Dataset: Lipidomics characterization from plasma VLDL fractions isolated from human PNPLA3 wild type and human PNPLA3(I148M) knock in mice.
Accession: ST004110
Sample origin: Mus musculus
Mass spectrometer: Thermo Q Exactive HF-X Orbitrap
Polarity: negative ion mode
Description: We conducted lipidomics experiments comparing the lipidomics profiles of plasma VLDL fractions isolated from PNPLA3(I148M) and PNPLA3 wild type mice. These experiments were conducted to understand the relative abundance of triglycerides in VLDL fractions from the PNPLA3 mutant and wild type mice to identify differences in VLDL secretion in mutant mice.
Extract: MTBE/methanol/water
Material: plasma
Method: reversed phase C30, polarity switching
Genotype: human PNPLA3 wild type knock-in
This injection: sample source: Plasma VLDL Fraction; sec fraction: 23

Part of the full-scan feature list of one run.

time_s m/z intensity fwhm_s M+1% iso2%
743 306.1061 3.8e5 38 - -
743 813.5984 3.6e5 6 47 -
743 343.1240 2.7e5 11 - -
744 248.9623 6.3e6 10 8 2
744 280.9398 1.2e6 9 - -
744 520.9125 6.9e5 17 19 38
744 538.8611 6.5e5 17 - -
744 456.9605 5.7e5 10 - -
744 371.1189 5.1e5 17 - -
744 316.0964 3.4e5 11 - -
744 588.8353 2.8e5 17 - -
744 516.9187 8.7e5 17 17 107
744 249.0487 8.1e5 14 - -
744 554.8739 6.0e5 17 18 51
744 299.0977 3.5e5 9 - -
744 466.9447 3.1e5 18 - -
745 740.5482 6.3e6 9 42 12
745 540.8586 5.1e5 17 - -
745 456.8978 3.4e5 17 - -
745 458.8949 3.3e5 17 - -
745 808.5362 3.1e5 8 46 -
746 470.9391 6.1e5 17 - -
746 514.9217 3.6e5 17 19 -
746 472.9359 3.5e5 17 - -
747 739.5421 4.0e5 9 - -
747 248.9446 3.7e5 9 - -
749 248.8967 5.5e5 6 - -
750 248.9016 9.7e5 14 - -
750 248.9384 2.6e5 4 - -
752 762.5096 7.5e5 7 49 16
752 249.0409 4.9e5 15 - -
752 348.8699 3.7e5 11 - -
756 248.8975 6.3e5 7 - -
756 248.9643 6.1e5 10 - -
757 248.9448 3.0e5 5 - -
758 826.5625 1.0e7 10 51 16
759 894.5498 5.2e5 11 51 14
759 620.8646 2.8e5 70 - -
760 248.9396 2.8e5 5 - -
762 249.0413 5.8e5 4 - -
763 852.5777 1.4e6 11 52 16
763 249.0025 3.1e5 5 - -
765 249.0488 7.7e5 6 - -
765 248.9493 2.6e5 14 - -
768 248.8980 7.5e5 8 - -
768 570.8908 2.7e5 73 - -
769 586.9037 2.9e5 64 - -
771 802.5621 1.9e7 11 50 14
771 870.5495 9.1e5 11 53 -
772 249.0456 8.7e5 16 - -
772 938.5368 2.6e5 10 66 -
774 248.9421 3.5e5 13 - -
775 248.9030 8.5e5 7 - -
775 249.0077 2.7e5 4 - -
777 828.5776 1.5e6 12 47 15
777 248.9535 4.2e5 19 - -
777 738.5097 2.8e5 8 58 -
783 249.0023 3.0e5 19 - -
783 384.9358 2.6e5 16 - -
784 249.0430 7.5e5 17 - -
785 348.8698 4.0e5 7 - -
786 346.8722 4.8e5 6 - -
787 248.9391 3.6e5 5 - -
791 572.8878 3.3e5 35 - -
792 933.5814 3.3e5 11 - -
793 516.9190 2.9e5 15 - -
794 797.6061 2.6e7 11 48 12
794 796.6000 1.6e6 11 - -
794 865.5936 1.1e6 11 48 14
794 518.9159 3.5e5 11 - -
795 885.5517 1.8e6 8 59 15
795 504.9006 3.8e5 13 - -
796 330.1120 2.8e5 23 - -
798 828.5779 1.1e6 11 50 15
800 746.5148 3.1e5 7 52 -
801 248.9930 4.8e5 110 - -
803 248.9055 4.7e5 6 - -
803 249.0059 3.7e5 44 - -
806 248.9853 9.6e5 25 - -
808 248.9003 8.7e5 43 - -
809 249.0492 6.6e5 11 - -
811 356.9012 2.8e5 7 - -
812 346.8722 5.3e5 7 - -
812 348.8700 4.3e5 7 - -
813 709.5534 1.9e6 7 44 12
813 248.9409 3.4e5 14 - -
819 248.9674 2.0e6 10 - -
820 249.0493 5.5e5 4 - -
826 816.5768 2.8e5 13 49 -
827 248.8970 5.9e5 16 - -
827 212.9106 4.8e5 4 - -
829 248.9447 3.0e5 51 - -
834 248.9853 9.3e5 22 - -
834 663.5696 2.7e5 15 58 -
835 248.9535 2.8e5 7 - -
836 248.9394 3.0e5 20 - -
837 248.9049 6.5e5 17 - -
841 878.5936 2.1e6 11 52 18
845 775.5990 2.6e5 10 - -
846 778.5619 8.7e5 11 41 12
846 249.0490 7.4e5 5 - -
850 248.8975 6.9e5 9 - -
850 248.9407 3.3e5 5 - -
851 804.5779 6.9e6 11 47 13
851 249.0020 2.9e5 25 - -
852 872.5655 4.1e5 12 55 -
854 346.8721 5.5e5 11 - -
855 248.9047 5.7e5 4 - -
855 348.8698 3.8e5 5 - -
858 248.9029 8.1e5 11 - -
859 790.5411 3.4e5 8 54 -
862 249.0504 5.0e5 12 - -
864 922.5811 3.7e5 10 54 -
866 854.5936 6.5e6 11 54 16
866 248.9535 4.5e5 15 - -
873 1027.8680 2.5e6 9 76 26
873 1095.8552 3.9e5 9 80 31
875 1007.8990 3.7e5 8 57 26
876 249.0428 8.1e5 22 - -
880 212.9106 4.7e5 3 - -
880 249.0039 3.3e5 34 - -
881 830.5938 7.5e6 12 51 14
881 898.5811 5.1e5 10 40 -
882 249.0462 8.8e5 48 - -
882 766.5408 6.9e5 8 47 -
885 346.8722 8.1e5 5 - -
885 348.8698 5.6e5 5 - -
886 248.9006 9.3e5 94 - -
887 248.9046 7.1e5 12 - -
897 742.5410 2.9e5 9 50 21
904 856.6091 7.2e5 12 46 18
905 249.0496 5.5e5 11 - -
908 248.9536 3.9e5 4 - -
908 774.5458 2.9e5 8 47 -
909 212.9106 4.9e5 4 - -
910 248.9973 3.3e5 102 - -
912 249.0427 7.7e5 6 - -
913 346.8722 6.8e5 5 - -
920 346.8721 7.1e5 5 - -
920 248.9930 4.9e5 231 - -
920 356.9011 2.6e5 8 - -
920 348.8700 5.0e5 5 - -
920 248.9536 3.7e5 15 - -
922 248.9447 3.2e5 37 - -
924 776.5619 3.9e5 8 - -
926 248.9041 7.2e5 21 - -
928 249.0061 3.7e5 91 - -
932 248.9854 8.3e5 6 - -
933 248.9536 3.8e5 6 - -
940 248.9853 9.7e5 12 - -
940 829.6466 3.2e5 9 44 -
943 346.8722 5.7e5 9 - -
943 348.8696 3.6e5 9 - -
944 248.9536 3.8e5 8 - -
944 248.8971 5.9e5 18 - -
945 212.9106 3.5e5 4 - -
953 832.6095 8.9e5 13 52 15
953 248.9494 2.8e5 24 - -
954 855.6615 6.5e5 11 52 18
959 248.9044 6.6e5 20 - -
962 249.0423 6.8e5 9 - -
962 248.9536 3.5e5 6 - -
963 248.9973 3.1e5 98 - -
966 212.9105 6.3e5 4 - -
966 228.9054 2.9e5 9 - -
971 248.8957 2.7e5 8 - -
977 348.8698 3.1e5 7 - -
984 248.9003 8.8e5 25 - -
986 249.0484 7.7e5 12 - -
986 248.9040 7.5e5 7 - -
986 346.8722 5.3e5 9 - -
988 248.8972 5.7e5 6 - -
989 249.0404 3.2e5 19 - -
993 248.9535 4.2e5 17 - -
1001 248.9005 8.8e5 41 - -
1001 346.8722 6.5e5 8 - -
1001 348.8699 5.1e5 8 - -
1003 248.9407 3.9e5 132 - -
1005 242.9436 5.5e5 418 - -
1006 248.9674 2.1e6 6 - -
1010 249.0459 8.5e5 16 - -
1010 248.8971 6.0e5 16 - -
1023 857.6771 2.8e6 10 53 16
1024 212.9107 2.8e5 4 - -
1026 248.9406 4.0e5 72 - -
1028 781.6089 3.9e5 8 45 15
1029 713.6217 6.0e5 8 59 11
1030 249.0443 8.4e5 20 - -
1031 226.9656 2.9e5 287 - -
1035 249.0060 3.7e5 94 - -
1036 831.6618 1.4e6 10 53 14
1039 248.9675 2.4e6 14 - -
1041 249.0490 6.4e5 3 - -
1043 249.0419 7.0e5 6 - -
1044 828.6584 2.6e5 5 57 -
1046 248.9853 1.1e6 35 - -
1046 212.9105 3.0e5 5 - -
1047 248.8980 6.8e5 9 - -
1049 249.0495 6.1e5 4 - -
1061 248.8978 6.7e5 4 - -
